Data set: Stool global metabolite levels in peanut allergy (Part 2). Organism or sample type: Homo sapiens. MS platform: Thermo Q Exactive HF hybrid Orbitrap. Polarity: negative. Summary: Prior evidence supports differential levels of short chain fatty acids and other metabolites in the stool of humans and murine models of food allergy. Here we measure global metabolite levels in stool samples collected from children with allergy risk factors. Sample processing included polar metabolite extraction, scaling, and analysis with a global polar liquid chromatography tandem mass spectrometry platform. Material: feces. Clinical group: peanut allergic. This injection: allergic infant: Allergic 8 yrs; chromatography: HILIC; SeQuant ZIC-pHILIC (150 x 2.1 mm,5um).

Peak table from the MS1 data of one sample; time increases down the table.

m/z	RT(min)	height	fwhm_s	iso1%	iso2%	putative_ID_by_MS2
174.9853	0.08	1.0e6	7	-	-
106.0400	0.08	4.0e5	5	-	-
91.0025	0.12	6.6e6	16	-	-
176.0711	0.12	5.5e6	4	-	-
100.9846	0.12	2.8e6	4	-	-
96.9687	0.12	2.4e6	7	-	-
144.9746	0.12	2.2e6	5	-	-
84.9896	0.12	6.8e5	4	-	-
166.9569	0.12	6.1e5	4	-	-
128.0346	0.12	5.6e5	5	-	-
98.9658	0.12	5.2e5	8	-	-
80.0107	0.12	4.9e5	7	-	-
98.0237	0.12	4.0e5	15	-	-
84.0080	0.14	1.6e6	8	2	-
111.0190	0.14	8.4e5	11	2	6
101.0597	0.14	7.7e5	8	2	-
130.0865	0.14	7.2e5	11	3	-
157.1227	0.14	6.0e5	33	5	-
143.1070	0.14	5.1e5	25	5	-
87.0441	0.14	4.3e5	13	-	-
88.0394	0.14	4.1e5	8	-	-
233.1658	0.41	1.9e6	162	10	-
146.9651	1.71	6.5e5	144	-	-
188.9388	1.79	4.8e5	135	-	-
91.0210	1.91	2.3e6	198	-	-
94.9795	2.17	1.6e6	186	-	-
166.0536	2.17	5.8e5	145	-	-
219.1752	2.21	1.4e6	160	11	-
93.0335	2.21	4.1e5	158	4	-
144.9746	2.39	7.3e5	150	-	-
465.3044	2.65	3.7e5	13	26	3
278.2252	2.70	4.7e5	15	28	-
339.1999	2.75	9.7e5	11	13	2
325.1844	2.78	4.4e6	15	13	2	C18H29O3S-
241.1174	2.78	1.6e6	13	19	-
283.2643	2.78	1.3e6	15	15	-
300.1219	2.78	3.9e5	15	23	-
311.1688	2.80	8.6e6	13	13	2	C17H27O3S-
297.1532	2.80	5.3e6	13	13	3
277.1463	2.80	9.1e5	14	24	-
308.1374	2.80	6.5e5	14	24	-
248.1252	2.80	5.6e5	13	22	-
307.1917	2.83	4.7e6	13	14	1
281.2487	2.83	4.5e6	14	14	1
279.2331	2.87	6.1e6	16	13	-
255.2330	2.87	4.4e6	16	11	1
277.2174	2.87	7.9e5	13	9	-
308.1194	2.87	4.2e5	15	28	-
301.1298	2.87	3.7e5	14	18	-
247.1356	2.87	3.4e5	16	23	-
299.2593	2.89	4.2e6	13	11	1
297.2437	2.89	3.9e6	13	11	-
267.1515	2.89	2.1e6	16	20	-
295.2280	2.89	1.9e6	13	10	-
227.2015	2.89	1.8e6	12	10	-
241.2172	2.89	1.5e6	13	13	-
315.1272	2.89	6.1e5	16	28	-
309.2071	2.89	3.8e5	16	12	-
293.2123	2.89	3.3e5	13	18	-
253.1809	2.92	5.3e5	19	29	-
240.1276	2.92	4.7e5	14	28	-
257.1759	2.94	1.8e6	12	9	-
274.1411	2.94	4.3e5	16	28	-
199.1700	2.97	7.6e6	12	10	-
226.1121	2.97	7.3e6	16	24	-
299.2018	2.97	1.1e6	14	15	-
311.2227	2.97	8.2e5	16	13	-
238.0773	2.97	6.8e5	12	-	-
271.2280	2.97	6.1e5	13	12	-
316.1348	2.97	5.6e5	24	-	-
240.1729	2.97	5.5e5	18	23	-
267.1333	2.97	4.0e5	16	34	-
313.2386	3.00	1.8e6	14	13	-
239.1651	3.00	1.0e6	17	22	-
315.2538	3.00	4.5e5	14	18	-
252.1731	3.00	3.3e5	24	29	-
171.1384	3.04	5.3e6	12	6	-
227.1198	3.04	4.8e6	16	20	-
213.0859	3.04	1.5e6	12	15	-
206.0780	3.04	4.4e5	14	-	-
233.1197	3.04	4.3e5	15	26	-
280.0143	3.07	1.5e6	11	6	10
255.1330	3.07	6.7e5	14	-	-
225.1495	3.07	4.9e5	23	-	-
225.1043	3.07	4.4e5	14	21	-
226.1572	3.07	4.1e5	19	25	-
261.1783	3.09	6.4e5	22	-	-
238.1572	3.09	4.1e5	26	-	-
375.2907	3.13	3.5e6	17	-	-
157.1228	3.13	8.1e5	12	6	-
297.1133	3.13	4.2e5	18	-	-
389.2702	3.20	1.8e7	15	23	-
275.1490	3.20	2.6e6	18	28	-
213.1041	3.20	1.4e6	13	19	-
212.1415	3.20	1.0e6	23	19	-
376.2939	3.20	6.9e5	18	-	-
143.1071	3.20	6.9e5	13	8	-
214.1446	3.20	6.7e5	11	11	-
313.1447	3.20	4.3e5	17	-	-
283.1461	3.22	8.8e5	34	-	-
